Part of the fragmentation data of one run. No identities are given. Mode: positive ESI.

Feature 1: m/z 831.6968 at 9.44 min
+++, > 30 %: [762.6541 767.6127 831.6975]
++, 10–30 %: [575.5004 762.5974]
+, ≤ 10 %: [184.0723 465.3938 680.6168 736.6462 750.6601]

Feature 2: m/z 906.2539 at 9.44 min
+++, > 30 %: [762.6566 767.6109 831.6993 906.2539]
++, 10–30 %: [184.0723 355.0683 429.0855]
+, ≤ 10 %: [575.4995 750.6617 762.5930]

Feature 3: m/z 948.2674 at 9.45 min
+++, > 30 %: [577.5156 615.4933 879.7358 914.7748]
++, 10–30 %: [601.5148 617.5104 897.7507 906.2546 908.2542]
+, ≤ 10 %: [597.4869]

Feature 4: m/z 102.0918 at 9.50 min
+++, > 30 %: [60.0469 60.0832 102.0915]
+, ≤ 10 %: [58.0677]

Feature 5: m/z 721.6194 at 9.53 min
+++, > 30 %: [712.6402 717.5966]
++, 10–30 %: [439.3763 495.4386 721.6201]
+, ≤ 10 %: [59.0626 467.4065 523.4704 551.5020]

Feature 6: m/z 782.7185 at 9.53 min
+++, > 30 %: [184.0727 717.5937 758.5645]
++, 10–30 %: [712.6399 721.6191 782.7195]
+, ≤ 10 %: [88.1129 439.3782 495.4390 551.5005]

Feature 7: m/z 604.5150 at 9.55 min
+++, > 30 %: [171.1190 455.3897 587.4865]
++, 10–30 %: [604.5226]
+, ≤ 10 %: [133.1065]

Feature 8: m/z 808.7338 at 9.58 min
+++, > 30 %: [577.5154 776.6694 808.7267]
++, 10–30 %: [88.1127 575.5009 743.6108]
+, ≤ 10 %: [184.0722 549.4848 768.6008 768.6787]

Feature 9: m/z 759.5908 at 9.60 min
+++, > 30 %: [184.0725 369.3490 515.4091 536.4312]
++, 10–30 %: [185.0754 329.2131]
+, ≤ 10 %: [175.1472 444.3626 639.5754 656.6004]

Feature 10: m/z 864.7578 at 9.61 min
+++, > 30 %: [840.7023 864.7501]
++, 10–30 %: [543.4374 545.4528 565.4792 577.5150 591.4956]
+, ≤ 10 %: [547.4697 599.4988 823.6758]

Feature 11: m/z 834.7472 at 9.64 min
+++, > 30 %: [769.6274 805.6917 834.7374]
++, 10–30 %: [88.1132 805.6328]
+, ≤ 10 %: [523.4684 575.4985 577.5142 603.5312 774.6511]

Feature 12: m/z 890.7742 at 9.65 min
+++, > 30 %: [845.6573 890.7660]
++, 10–30 %: [577.5159 591.4947 617.5096]
+, ≤ 10 %: [603.5305 769.6251 834.7285 848.6639 873.7453]

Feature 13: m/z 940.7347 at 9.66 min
+++, > 30 %: [895.7303 931.7983 940.7352]
++, 10–30 %: [621.4825 890.7210 890.7693]
+, ≤ 10 %: [577.5132 603.5308 905.7506 923.7610]

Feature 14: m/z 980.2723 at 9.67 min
+++, > 30 %: [980.2725]
++, 10–30 %: [940.7343 963.7221]
+, ≤ 10 %: [299.0605 355.0685 429.0864 503.1048 655.4881 895.7291 931.7979]

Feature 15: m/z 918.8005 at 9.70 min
+++, > 30 %: [916.7405]
++, 10–30 %: [597.4830 601.5128 603.5298 617.5112 619.5254 866.7182 883.7677]
+, ≤ 10 %: [571.4690 595.4666]

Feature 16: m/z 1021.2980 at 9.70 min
+++, > 30 %: [916.7340 918.7706]
++, 10–30 %: [597.4800 599.4969 603.5300 617.5089 619.5225 866.7200 883.7697 1021.2975]

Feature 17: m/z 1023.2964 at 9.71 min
+++, > 30 %: [883.7693 916.7325 916.7902 918.7428 918.7975 1021.2971 1023.2951]
++, 10–30 %: [603.5299 619.5262 866.7173]

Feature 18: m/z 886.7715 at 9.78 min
+++, > 30 %: [575.5015 871.6764]
++, 10–30 %: [847.6749 869.7193]
+, ≤ 10 %: [577.5142 613.4788 854.7142 857.7253]

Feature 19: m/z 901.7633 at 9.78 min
+++, > 30 %: [575.5017 886.7450]
++, 10–30 %: [869.7189 871.6732]
+, ≤ 10 %: [102.1289 577.5146 599.4985 601.5145 847.6681 871.7488]

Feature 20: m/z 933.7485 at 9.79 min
+++, > 30 %: [575.5004 886.7485 901.7313]
++, 10–30 %: [59.0631 869.7186 900.7076 900.7808]
+, ≤ 10 %: [597.7751 871.6729 902.2311]

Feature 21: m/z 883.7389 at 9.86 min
+++, > 30 %: [868.7318 880.7227 883.7404]
++, 10–30 %: [571.4664 573.4849 597.4845 851.7036]
+, ≤ 10 %: [59.0627 595.4687 599.4984]

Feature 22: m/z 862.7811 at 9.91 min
+++, > 30 %: [842.7167 862.7742]
++, 10–30 %: [88.1136 521.4526 545.4522 547.4684 575.4995 597.4828 825.6880]
+, ≤ 10 %: [577.5156]

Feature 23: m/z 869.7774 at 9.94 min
+++, > 30 %: [547.4697 548.4733 572.4727 574.4894 576.5042 596.4730 598.4886 823.6718 852.7114 856.7320]

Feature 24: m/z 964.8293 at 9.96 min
+++, > 30 %: [899.7034 935.7720 964.8225]
+, ≤ 10 %: [88.1137 874.6958 876.7076]

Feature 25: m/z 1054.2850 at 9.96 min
+++, > 30 %: [899.7055 964.8233 1054.2914]
++, 10–30 %: [355.0677 935.7711]
+, ≤ 10 %: [299.0596 429.0850 503.1043 874.6922 876.7043]

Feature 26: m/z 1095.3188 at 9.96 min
+++, > 30 %: [899.7018 964.8238 1054.2871]
++, 10–30 %: [355.0681 935.7728]
+, ≤ 10 %: [299.0619 429.0861 503.1058 874.6902 1095.3093]

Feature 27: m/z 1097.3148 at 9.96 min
+++, > 30 %: [899.7045 1054.2883]
++, 10–30 %: [355.0671 935.7751 964.8140 1095.3137 1097.3055]
+, ≤ 10 %: [299.0593 503.1041 874.6942]

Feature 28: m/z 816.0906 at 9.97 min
+++, > 30 %: [125.0011 184.0724]

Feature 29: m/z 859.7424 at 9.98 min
+++, > 30 %: [547.4693 573.4848 599.5002 859.7443]
++, 10–30 %: [545.4525 549.4838]
+, ≤ 10 %: [571.4668 601.5142 827.7031 844.7308]

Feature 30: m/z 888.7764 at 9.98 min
+++, > 30 %: [573.4841 577.5165 870.7473 888.7683]
++, 10–30 %: [575.4998 599.5002 871.7323]
+, ≤ 10 %: [88.1140 597.4830 853.7195]

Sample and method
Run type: pooled QC
Data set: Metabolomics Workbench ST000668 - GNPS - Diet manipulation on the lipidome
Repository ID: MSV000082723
